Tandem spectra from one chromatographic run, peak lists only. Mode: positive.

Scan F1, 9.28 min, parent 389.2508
{"ms2": [[95.087, 9], [103.950, 9], [109.099, 10], [133.995, 12], [140.035, 4], [148.087, 9], [149.022, 43], [150.063, 10], [167.028, 8], [175.112, 11], [183.009, 7], [217.113, 10], [233.144, 10], [255.118, 8], [256.101, 10], [269.252, 12], [274.845, 13], [277.137, 10], [291.157, 14], [293.132, 7], [294.142, 5], [301.122, 10], [313.134, 9], [314.202, 9], [317.203, 7], [331.217, 13], [333.229, 6], [334.251, 11], [342.187, 11], [375.993, 9], [387.142, 6], [387.189, 8], [387.219, 20], [387.250, 9], [387.281, 8], [389.248, 100]]}

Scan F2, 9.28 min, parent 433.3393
{"ms2": [[92.891, 32], [109.102, 61], [111.037, 30], [112.088, 29], [123.119, 32], [158.962, 65], [164.920, 26], [169.076, 41], [177.051, 35], [184.904, 36], [190.057, 24], [191.178, 29], [219.136, 30], [221.147, 26], [234.227, 28], [237.115, 25], [238.161, 33], [251.122, 25], [261.145, 28], [264.100, 30], [265.094, 30], [276.154, 32], [321.248, 26], [333.273, 30], [336.255, 27], [346.263, 25], [374.300, 40], [386.774, 26], [387.266, 32], [391.218, 34], [395.117, 28], [413.266, 32], [431.136, 41], [431.261, 75], [431.311, 28], [431.344, 100]]}

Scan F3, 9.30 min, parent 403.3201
{"ms2": [[109.103, 56], [121.104, 72], [133.983, 61], [134.999, 62], [215.039, 44], [215.130, 50], [233.150, 62], [239.126, 81], [243.132, 70], [243.178, 70], [247.095, 56], [249.146, 100], [267.153, 56], [275.152, 52], [276.978, 62], [277.144, 62], [286.115, 67], [287.149, 55], [291.204, 69], [292.901, 52], [309.227, 41], [315.191, 64], [331.211, 92], [343.185, 50], [343.226, 70], [345.153, 61], [345.242, 75], [346.197, 45], [347.164, 42], [349.251, 78], [353.171, 59], [384.274, 61], [387.229, 42], [401.245, 89], [401.301, 55], [401.329, 42]]}

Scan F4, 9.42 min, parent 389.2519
{"ms2": [[94.069, 9], [111.007, 10], [121.027, 8], [121.099, 13], [132.076, 7], [136.146, 6], [148.895, 8], [149.020, 17], [153.128, 8], [170.022, 11], [183.065, 7], [184.887, 8], [196.074, 6], [209.112, 10], [231.094, 6], [233.111, 8], [235.127, 9], [255.156, 8], [265.110, 8], [277.127, 9], [277.173, 11], [278.108, 6], [287.142, 7], [292.155, 7], [299.174, 10], [309.157, 11], [319.182, 8], [321.152, 8], [327.186, 10], [329.161, 10], [331.190, 8], [347.197, 7], [357.200, 9], [359.264, 9], [387.236, 19], [389.252, 100]]}

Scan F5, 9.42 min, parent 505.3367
{"ms2": [[107.961, 10], [123.081, 9], [149.138, 10], [153.050, 13], [165.119, 10], [169.055, 9], [179.067, 8], [195.097, 10], [230.106, 9], [232.898, 9], [277.140, 8], [291.224, 11], [301.226, 9], [313.184, 8], [323.181, 8], [333.273, 9], [342.286, 10], [370.080, 12], [371.178, 10], [371.272, 10], [373.215, 9], [391.253, 9], [392.258, 10], [405.326, 10], [407.279, 10], [447.293, 10], [457.271, 10], [457.411, 9], [485.403, 12], [502.393, 9], [503.193, 9], [503.288, 20], [503.367, 10], [503.375, 10], [503.404, 33], [505.334, 100]]}

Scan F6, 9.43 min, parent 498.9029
{"ms2": [[123.039, 24], [158.962, 30], [173.117, 18], [185.079, 18], [212.989, 21], [216.920, 42], [226.949, 100], [241.004, 19], [243.936, 23], [252.882, 27], [287.257, 19], [291.132, 27], [291.234, 28], [309.195, 20], [310.239, 18], [320.870, 20], [337.966, 27], [338.185, 20], [353.111, 19], [365.184, 22], [410.209, 27], [417.818, 19], [419.398, 19], [452.186, 23], [453.758, 19], [459.316, 20], [459.418, 20], [463.390, 21], [479.230, 19], [495.524, 32], [496.256, 24], [496.325, 81], [496.542, 76], [497.289, 19], [497.340, 25], [497.387, 26]]}

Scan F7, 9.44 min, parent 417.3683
{"ms2": [[116.050, 45], [121.099, 75], [131.163, 52], [137.130, 41], [155.063, 39], [162.994, 35], [164.103, 36], [165.084, 37], [167.105, 44], [191.104, 35], [197.031, 33], [201.165, 40], [205.120, 39], [211.117, 42], [218.015, 41], [226.186, 33], [231.040, 33], [249.114, 40], [253.142, 41], [263.118, 35], [263.192, 38], [267.114, 42], [275.116, 47], [304.225, 42], [304.698, 40], [307.215, 38], [327.179, 37], [329.188, 37], [341.197, 35], [355.190, 41], [371.242, 39], [401.309, 81], [410.105, 40], [415.263, 65], [415.364, 40], [417.368, 100]]}

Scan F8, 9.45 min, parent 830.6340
{"ms2": [[123.094, 22], [216.923, 22], [226.956, 37], [249.183, 23], [277.140, 23], [283.110, 25], [291.146, 22], [338.958, 25], [341.148, 24], [346.253, 25], [362.906, 24], [371.158, 29], [383.237, 22], [397.269, 27], [410.278, 23], [411.242, 24], [422.883, 24], [434.893, 21], [460.332, 21], [477.402, 23], [486.236, 24], [488.882, 21], [495.527, 22], [503.337, 21], [516.523, 23], [545.460, 22], [579.331, 23], [592.841, 24], [673.630, 36], [694.419, 23], [791.737, 22], [826.438, 22], [827.535, 23], [827.650, 24], [828.564, 51], [830.628, 100]]}

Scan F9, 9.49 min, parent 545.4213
{"ms2": [[141.005, 24], [149.096, 31], [149.128, 23], [151.152, 22], [155.058, 24], [193.079, 22], [218.913, 23], [229.141, 24], [238.130, 23], [265.172, 22], [274.106, 22], [307.186, 24], [345.167, 24], [353.216, 23], [357.237, 23], [388.863, 25], [391.269, 23], [403.330, 25], [407.243, 23], [415.356, 32], [459.345, 26], [460.224, 25], [487.310, 26], [487.366, 36], [512.324, 25], [526.485, 26], [527.432, 24], [529.384, 23], [531.286, 23], [542.793, 28], [543.394, 52], [543.443, 100], [543.478, 23], [543.512, 39], [543.840, 24], [545.417, 56]]}

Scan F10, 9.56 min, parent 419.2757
{"ms2": [[95.083, 24], [106.064, 20], [137.104, 19], [139.861, 18], [142.058, 20], [171.082, 20], [194.089, 20], [195.088, 17], [196.048, 20], [203.106, 21], [203.165, 20], [223.163, 16], [235.132, 17], [236.122, 19], [237.111, 19], [263.166, 20], [263.188, 18], [265.181, 24], [281.180, 18], [293.128, 33], [320.192, 19], [321.122, 17], [351.243, 17], [357.184, 17], [359.223, 20], [359.279, 19], [360.263, 18], [361.220, 18], [371.141, 18], [401.240, 23], [401.270, 20], [402.373, 23], [417.248, 31], [417.298, 48], [417.335, 26], [419.274, 100]]}

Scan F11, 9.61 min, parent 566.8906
{"ms2": [[90.975, 26], [90.988, 33], [102.123, 26], [123.115, 28], [124.089, 26], [125.134, 22], [137.132, 23], [158.962, 46], [187.146, 21], [189.128, 22], [209.037, 22], [223.208, 21], [226.947, 100], [227.959, 24], [240.263, 26], [249.152, 23], [270.324, 25], [278.152, 24], [293.153, 21], [307.190, 21], [308.206, 22], [319.229, 21], [331.194, 21], [337.163, 29], [352.255, 21], [363.168, 24], [435.399, 21], [438.782, 23], [450.444, 24], [506.342, 21], [512.829, 29], [531.525, 23], [563.473, 21], [563.521, 23], [564.379, 44], [565.370, 42]]}

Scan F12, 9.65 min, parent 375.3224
{"ms2": [[121.066, 67], [156.100, 51], [189.971, 100], [193.089, 91], [203.103, 56], [233.159, 39], [235.120, 77], [247.120, 93], [253.113, 91], [257.150, 60], [261.145, 79], [279.161, 82], [285.108, 28], [291.152, 68], [307.155, 30], [313.194, 53], [317.192, 72], [319.193, 47], [329.201, 58], [359.218, 89], [359.248, 65], [362.068, 23], [373.180, 28], [373.231, 89], [375.317, 67]]}

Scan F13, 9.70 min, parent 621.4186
{"ms2": [[85.088, 24], [123.078, 21], [151.145, 20], [158.960, 21], [175.131, 24], [181.051, 25], [209.115, 19], [212.066, 19], [216.921, 26], [225.178, 17], [251.122, 21], [299.194, 21], [303.052, 24], [313.168, 20], [335.208, 19], [337.099, 19], [339.166, 17], [361.228, 20], [362.951, 18], [403.236, 19], [405.253, 22], [408.179, 18], [416.135, 20], [417.251, 17], [420.891, 20], [430.760, 19], [460.408, 18], [511.072, 19], [578.477, 19], [580.369, 17], [586.518, 20], [618.425, 24], [619.314, 18], [619.409, 32], [619.461, 28], [621.416, 100]]}

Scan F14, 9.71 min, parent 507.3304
{"ms2": [[90.977, 16], [109.066, 15], [121.099, 16], [123.036, 16], [123.080, 21], [137.100, 16], [143.104, 15], [158.963, 19], [163.141, 16], [177.120, 16], [189.094, 16], [221.188, 15], [223.095, 20], [255.815, 17], [258.281, 17], [264.145, 16], [276.163, 22], [293.156, 15], [313.095, 22], [319.224, 19], [333.206, 18], [346.796, 17], [375.344, 15], [385.800, 17], [417.359, 19], [437.235, 32], [446.393, 17], [447.271, 17], [477.288, 17], [487.886, 20], [504.426, 25], [504.743, 20], [505.038, 17], [505.251, 32], [505.334, 100], [507.324, 94]]}

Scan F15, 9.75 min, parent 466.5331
{"ms2": [[97.098, 13], [99.083, 15], [109.096, 10], [111.083, 14], [122.999, 10], [123.041, 18], [125.138, 10], [129.128, 10], [158.966, 10], [165.091, 11], [180.099, 13], [181.081, 10], [193.189, 13], [221.224, 12], [228.103, 10], [235.096, 11], [241.276, 13], [249.120, 11], [267.130, 11], [277.177, 11], [279.271, 11], [307.103, 11], [323.152, 15], [345.271, 13], [357.185, 12], [365.158, 12], [381.190, 13], [381.217, 11], [391.238, 11], [398.276, 13], [401.249, 11], [403.313, 10], [405.190, 11], [464.309, 21], [464.362, 16], [466.533, 100]]}

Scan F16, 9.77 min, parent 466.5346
{"ms2": [[95.052, 5], [109.100, 9], [111.045, 5], [123.034, 4], [123.116, 6], [135.117, 5], [137.090, 4], [139.148, 4], [144.039, 4], [158.962, 4], [185.155, 4], [195.094, 5], [203.177, 4], [223.053, 5], [242.285, 4], [251.065, 4], [253.138, 4], [275.089, 4], [279.224, 5], [291.233, 5], [293.163, 6], [294.701, 5], [317.236, 5], [323.155, 5], [329.244, 4], [335.170, 10], [351.213, 4], [377.290, 4], [395.195, 4], [397.247, 4], [405.282, 4], [416.687, 5], [432.778, 6], [463.298, 12], [464.302, 11], [466.531, 100]]}

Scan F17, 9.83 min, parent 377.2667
{"ms2": [[107.085, 39], [107.963, 27], [123.078, 34], [144.981, 26], [155.099, 34], [163.107, 31], [175.036, 38], [179.072, 35], [194.081, 28], [209.080, 32], [217.172, 33], [236.211, 35], [237.099, 25], [245.112, 33], [249.142, 34], [251.109, 32], [261.142, 28], [269.307, 24], [275.125, 32], [277.133, 25], [278.134, 28], [291.151, 34], [299.198, 31], [315.194, 31], [316.177, 28], [319.224, 51], [320.186, 26], [320.228, 28], [331.263, 34], [357.131, 35], [361.152, 30], [363.061, 26], [373.857, 36], [375.244, 100], [375.319, 25], [377.270, 28]]}

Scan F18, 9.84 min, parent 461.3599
{"ms2": [[111.079, 42], [117.092, 52], [139.085, 57], [153.121, 43], [159.079, 44], [165.050, 51], [167.084, 46], [167.141, 49], [169.027, 49], [176.038, 51], [178.928, 54], [201.072, 52], [249.048, 69], [249.095, 42], [251.119, 44], [261.114, 43], [275.179, 48], [279.185, 49], [291.221, 51], [334.160, 49], [356.207, 42], [375.125, 43], [380.716, 44], [393.031, 46], [401.305, 42], [403.193, 42], [403.282, 44], [429.172, 46], [443.242, 45], [443.361, 44], [453.211, 46], [459.268, 53], [459.311, 68], [459.345, 83], [459.425, 45], [461.358, 100]]}

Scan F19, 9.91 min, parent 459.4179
{"ms2": [[110.999, 21], [123.961, 19], [143.066, 21], [153.030, 19], [154.970, 19], [165.148, 26], [177.091, 19], [233.159, 23], [235.135, 34], [239.120, 19], [243.125, 24], [247.208, 19], [249.180, 23], [251.125, 21], [261.107, 24], [263.095, 21], [272.150, 26], [289.135, 22], [291.227, 20], [305.212, 20], [334.164, 25], [361.270, 25], [373.265, 24], [377.213, 20], [389.213, 22], [389.255, 36], [389.303, 22], [401.269, 19], [417.254, 22], [456.760, 23], [457.213, 39], [457.292, 36], [457.352, 20], [457.402, 96], [457.522, 21], [459.413, 100]]}

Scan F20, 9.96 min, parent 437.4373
{"ms2": [[109.099, 37], [121.116, 39], [123.118, 37], [137.134, 37], [138.031, 37], [151.149, 50], [152.152, 43], [177.125, 41], [181.091, 36], [183.162, 42], [185.879, 37], [191.175, 38], [192.943, 40], [193.084, 37], [222.091, 51], [249.101, 47], [253.135, 71], [254.886, 50], [263.158, 54], [279.088, 37], [301.177, 36], [311.186, 36], [315.208, 50], [319.196, 36], [321.169, 43], [321.205, 36], [338.155, 37], [347.300, 43], [371.174, 51], [375.421, 52], [379.159, 37], [379.251, 37], [380.230, 36], [409.225, 43], [435.209, 52], [435.252, 100]]}

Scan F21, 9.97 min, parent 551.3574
{"ms2": [[121.066, 17], [123.040, 16], [123.079, 18], [127.112, 17], [135.049, 19], [149.001, 17], [165.078, 16], [177.122, 18], [179.176, 17], [195.133, 16], [221.140, 20], [233.116, 21], [241.035, 17], [254.277, 31], [282.322, 17], [283.315, 26], [284.304, 21], [287.189, 16], [309.135, 23], [319.207, 18], [325.305, 17], [333.280, 17], [384.288, 16], [387.283, 19], [415.368, 18], [427.317, 19], [437.128, 16], [469.342, 19], [490.350, 17], [498.276, 21], [513.329, 17], [536.528, 18], [548.360, 27], [549.362, 80], [549.538, 18], [551.352, 100]]}

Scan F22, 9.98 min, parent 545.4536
{"ms2": [[125.020, 15], [125.131, 15], [134.996, 17], [165.052, 17], [167.071, 17], [206.890, 17], [207.099, 17], [226.950, 24], [230.927, 16], [231.100, 16], [252.964, 15], [264.922, 15], [267.152, 16], [273.063, 15], [291.234, 16], [293.163, 15], [335.187, 14], [349.198, 16], [361.268, 19], [371.237, 15], [373.280, 15], [378.056, 17], [431.243, 18], [439.407, 15], [445.377, 16], [449.376, 15], [457.326, 15], [459.421, 25], [483.452, 23], [513.221, 20], [527.434, 17], [543.016, 17], [543.327, 20], [543.437, 100], [543.497, 28], [545.456, 51]]}

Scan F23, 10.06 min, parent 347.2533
{"ms2": [[85.061, 58], [97.065, 58], [107.086, 28], [123.116, 48], [125.100, 65], [139.069, 49], [149.118, 63], [160.069, 31], [163.100, 45], [177.125, 42], [179.109, 66], [183.052, 55], [187.097, 35], [191.103, 46], [207.091, 51], [215.124, 45], [229.108, 55], [231.094, 41], [235.127, 39], [251.135, 55], [255.112, 70], [259.126, 66], [273.122, 42], [273.168, 56], [277.133, 39], [285.169, 51], [287.108, 65], [287.152, 72], [288.209, 56], [289.210, 54], [291.180, 37], [329.194, 32], [345.195, 100], [345.242, 54], [347.251, 72]]}

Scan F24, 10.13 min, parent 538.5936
{"ms2": [[115.076, 19], [121.101, 18], [137.055, 20], [137.135, 20], [142.165, 21], [149.094, 20], [155.067, 20], [181.083, 18], [192.037, 18], [194.094, 23], [197.117, 18], [215.120, 18], [236.136, 22], [247.245, 20], [253.131, 20], [254.283, 36], [263.149, 18], [282.315, 18], [298.302, 18], [307.252, 23], [373.383, 23], [387.145, 18], [399.165, 30], [432.935, 19], [440.680, 19], [469.268, 18], [470.282, 18], [495.272, 28], [497.265, 20], [498.817, 23], [501.408, 20], [518.250, 19], [520.553, 18], [535.487, 18], [536.618, 19], [538.590, 100]]}

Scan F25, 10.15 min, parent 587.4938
{"ms2": [[137.092, 18], [148.958, 17], [185.203, 20], [193.077, 27], [198.038, 17], [223.090, 28], [226.955, 17], [235.128, 31], [247.132, 20], [247.207, 18], [249.912, 20], [273.141, 19], [282.275, 19], [290.151, 17], [293.181, 19], [319.231, 17], [333.243, 22], [347.180, 17], [347.207, 18], [359.704, 17], [361.261, 27], [387.239, 18], [392.178, 20], [445.296, 18], [450.097, 20], [484.409, 18], [488.430, 17], [489.438, 19], [497.485, 17], [514.433, 17], [517.829, 17], [527.437, 30], [529.445, 17], [585.405, 19], [585.481, 100], [587.497, 82]]}

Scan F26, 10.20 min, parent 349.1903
{"ms2": [[109.059, 91], [111.003, 29], [113.057, 78], [149.133, 82], [157.027, 47], [164.971, 44], [185.109, 64], [219.127, 64], [225.100, 58], [233.107, 73], [235.123, 71], [237.145, 76], [238.139, 69], [279.121, 40], [282.185, 51], [283.159, 24], [289.137, 69], [289.928, 29], [290.182, 56], [291.111, 76], [291.230, 65], [291.271, 31], [293.117, 69], [305.201, 58], [331.183, 84], [331.237, 47], [347.200, 100], [347.256, 22]]}

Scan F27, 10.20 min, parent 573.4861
{"ms2": [[123.151, 17], [124.049, 26], [125.111, 19], [141.092, 18], [153.089, 16], [165.097, 20], [175.131, 16], [192.040, 16], [215.135, 19], [221.111, 16], [226.947, 32], [263.123, 17], [275.089, 28], [275.132, 18], [279.158, 19], [280.303, 18], [305.173, 26], [331.259, 16], [333.269, 20], [361.239, 17], [368.905, 16], [371.162, 27], [373.203, 16], [375.182, 16], [377.955, 19], [389.354, 19], [405.289, 19], [415.372, 22], [433.349, 17], [489.250, 18], [515.487, 21], [570.374, 19], [571.364, 21], [571.399, 23], [571.459, 100], [573.478, 75]]}

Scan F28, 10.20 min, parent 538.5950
{"ms2": [[97.026, 53], [97.100, 54], [109.099, 54], [123.116, 60], [125.127, 47], [137.090, 48], [158.962, 81], [181.080, 52], [197.059, 47], [199.115, 56], [207.142, 67], [237.115, 55], [237.145, 58], [239.129, 55], [251.125, 54], [254.281, 88], [256.262, 84], [282.313, 61], [309.125, 56], [309.149, 47], [337.201, 76], [351.176, 49], [353.198, 49], [364.268, 47], [365.279, 47], [385.167, 61], [405.181, 59], [449.806, 48], [451.327, 53], [451.522, 64], [453.278, 56], [468.803, 61], [492.548, 100], [496.265, 51], [536.413, 58], [536.539, 70]]}

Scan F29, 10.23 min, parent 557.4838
{"ms2": [[123.078, 12], [123.118, 11], [137.061, 17], [155.107, 11], [164.077, 12], [203.143, 11], [216.923, 19], [255.289, 13], [275.152, 11], [290.145, 11], [330.072, 13], [333.218, 11], [377.170, 11], [387.232, 12], [399.281, 11], [408.722, 13], [417.350, 16], [419.304, 20], [429.369, 12], [431.330, 11], [439.232, 11], [469.282, 11], [471.427, 20], [487.284, 11], [499.485, 11], [501.391, 11], [514.777, 12], [525.353, 11], [533.628, 12], [545.203, 12], [554.663, 14], [554.877, 31], [555.375, 18], [555.470, 35], [555.851, 12], [557.485, 100]]}

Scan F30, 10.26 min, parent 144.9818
{"ms2": [[103.954, 43], [103.976, 23], [104.051, 37], [105.952, 63], [121.965, 100], [122.968, 29], [123.963, 55], [130.066, 22], [131.961, 99], [132.071, 27], [133.958, 43]]}

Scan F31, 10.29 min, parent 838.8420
{"ms2": [[109.101, 17], [132.987, 17], [158.964, 28], [193.077, 18], [204.157, 25], [209.146, 16], [226.949, 44], [261.107, 16], [263.237, 16], [319.161, 16], [331.306, 16], [352.012, 22], [354.331, 20], [357.083, 17], [360.967, 16], [362.925, 74], [364.918, 16], [377.259, 16], [398.061, 19], [398.204, 22], [430.913, 100], [433.279, 17], [447.284, 16], [450.368, 16], [492.853, 16], [495.051, 18], [498.107, 19], [498.904, 43], [501.391, 16], [503.300, 17], [659.922, 17], [669.121, 19], [685.228, 20], [704.424, 16], [767.520, 16], [783.763, 16]]}

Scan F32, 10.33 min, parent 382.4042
{"ms2": [[97.063, 16], [97.098, 17], [99.046, 20], [107.967, 32], [109.099, 15], [112.050, 24], [121.063, 18], [123.039, 16], [124.043, 17], [124.085, 19], [139.076, 16], [153.124, 16], [158.152, 100], [159.156, 30], [172.168, 14], [177.086, 15], [191.065, 14], [193.082, 24], [203.910, 16], [211.051, 14], [213.068, 14], [249.149, 13], [255.096, 16], [260.150, 14], [262.160, 16], [267.130, 17], [292.173, 19], [293.249, 19], [315.114, 13], [315.146, 17], [317.202, 16], [320.179, 14], [323.221, 17], [327.190, 21], [353.190, 14], [382.404, 57]]}

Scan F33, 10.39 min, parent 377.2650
{"ms2": [[107.965, 14], [137.051, 15], [156.073, 14], [181.078, 15], [193.026, 19], [193.083, 39], [199.011, 14], [207.137, 16], [209.121, 14], [219.071, 18], [259.139, 17], [261.137, 15], [273.135, 17], [279.148, 17], [289.135, 13], [289.173, 28], [303.195, 18], [308.108, 15], [317.175, 19], [317.207, 28], [319.154, 14], [319.189, 36], [319.221, 15], [319.264, 16], [320.186, 17], [331.241, 14], [358.167, 16], [359.207, 14], [359.253, 23], [362.163, 13], [362.205, 14], [374.304, 15], [375.159, 14], [375.238, 100], [375.290, 15], [377.263, 31]]}

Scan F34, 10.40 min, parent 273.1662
{"ms2": [[123.072, 47], [136.109, 43], [141.069, 34], [153.126, 32], [166.114, 35], [172.084, 38], [173.117, 50], [198.123, 21], [209.023, 53], [215.145, 53], [224.144, 35], [233.151, 32], [260.128, 31], [273.166, 100]]}

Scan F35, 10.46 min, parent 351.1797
{"ms2": [[111.043, 57], [111.079, 66], [112.050, 60], [119.082, 61], [121.101, 64], [123.046, 59], [131.026, 60], [137.097, 24], [158.109, 49], [161.129, 69], [163.087, 47], [165.132, 61], [181.067, 54], [194.087, 70], [197.129, 60], [198.108, 51], [201.125, 53], [207.036, 64], [207.091, 41], [219.133, 56], [223.093, 54], [237.105, 49], [238.130, 49], [249.145, 49], [255.860, 31], [260.140, 46], [276.150, 56], [282.919, 41], [289.118, 54], [293.167, 19], [295.191, 56], [298.139, 39], [349.151, 53], [349.193, 100], [349.274, 29]]}

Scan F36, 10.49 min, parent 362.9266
{"ms2": [[123.044, 11], [137.058, 11], [139.036, 10], [158.961, 45], [167.061, 9], [191.104, 18], [197.081, 9], [209.150, 9], [224.099, 12], [226.945, 28], [249.150, 10], [251.091, 9], [263.118, 11], [275.195, 10], [277.102, 9], [277.142, 20], [287.166, 9], [289.207, 11], [293.173, 15], [296.235, 9], [299.677, 12], [301.160, 14], [303.119, 10], [303.153, 18], [303.181, 10], [307.155, 13], [317.091, 11], [319.158, 12], [319.218, 10], [345.164, 9], [345.196, 13], [346.148, 11], [360.228, 17], [360.370, 11], [361.228, 27], [361.267, 100]]}

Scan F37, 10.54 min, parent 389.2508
{"ms2": [[111.119, 4], [123.076, 5], [129.160, 4], [133.958, 4], [167.054, 4], [168.058, 4], [191.142, 4], [193.090, 7], [215.185, 4], [240.162, 5], [249.113, 4], [259.131, 4], [263.128, 5], [270.157, 4], [273.087, 5], [273.133, 4], [287.156, 6], [287.240, 4], [291.139, 4], [293.129, 5], [295.068, 4], [307.148, 4], [319.229, 4], [321.202, 5], [331.134, 4], [331.187, 8], [334.164, 4], [345.198, 4], [345.257, 4], [349.233, 4], [350.055, 4], [354.190, 4], [387.065, 5], [387.146, 4], [387.235, 17], [389.250, 100]]}

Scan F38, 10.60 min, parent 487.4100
{"ms2": [[122.098, 12], [123.118, 15], [134.140, 12], [137.093, 15], [148.939, 12], [158.962, 13], [163.075, 13], [165.084, 21], [181.161, 12], [189.079, 13], [215.028, 13], [221.117, 14], [246.158, 12], [249.114, 12], [263.199, 12], [267.084, 15], [284.008, 13], [293.183, 15], [316.164, 13], [319.192, 12], [321.170, 16], [335.216, 14], [349.240, 15], [349.266, 12], [357.016, 13], [359.226, 12], [361.270, 17], [389.241, 13], [421.255, 13], [429.254, 13], [431.252, 14], [443.280, 12], [450.394, 12], [485.400, 33], [485.525, 13], [487.409, 100]]}

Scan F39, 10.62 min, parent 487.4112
{"ms2": [[123.038, 16], [124.087, 16], [158.961, 13], [181.086, 15], [182.124, 14], [195.091, 13], [208.106, 18], [208.137, 14], [212.139, 14], [237.114, 14], [259.146, 16], [277.141, 13], [279.154, 15], [280.990, 14], [307.151, 14], [309.167, 13], [331.165, 13], [337.190, 14], [401.341, 14], [415.295, 13], [422.182, 15], [423.238, 16], [425.292, 14], [429.284, 21], [431.294, 14], [443.224, 13], [443.348, 24], [455.285, 14], [472.370, 14], [477.871, 15], [483.539, 13], [485.107, 14], [485.319, 22], [485.385, 32], [487.411, 100]]}

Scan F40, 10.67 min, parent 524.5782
{"ms2": [[109.066, 11], [132.993, 11], [133.100, 11], [138.057, 12], [197.157, 14], [203.098, 11], [205.188, 11], [216.915, 11], [226.252, 11], [240.270, 12], [241.079, 14], [247.180, 12], [252.876, 11], [254.296, 13], [255.076, 14], [268.296, 20], [272.294, 12], [286.309, 11], [319.180, 11], [321.085, 12], [333.285, 11], [351.176, 11], [351.222, 13], [352.406, 11], [353.239, 12], [455.308, 13], [460.423, 11], [489.229, 11], [492.552, 11], [506.572, 31], [522.284, 20], [522.325, 20], [522.345, 11], [522.596, 66], [524.576, 100]]}

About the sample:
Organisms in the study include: Acropora, Porites
Instrument: maXis
Preparation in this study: Tissue discs extracted in 70% methanol/30% water; Bruker maXis qTOF, water-acetonitrile gradient with 0.1% formic acid, 0.5 ml/min, positive mode data-dependent MS/MS.
Sample: method: maXis qTOF positive mode; extract: 70% methanol; material: coral or algae tissue disc; transect sample: D; setting: Millennium island
Project: Southern Line Islands Coral Interactions metabolome
MassIVE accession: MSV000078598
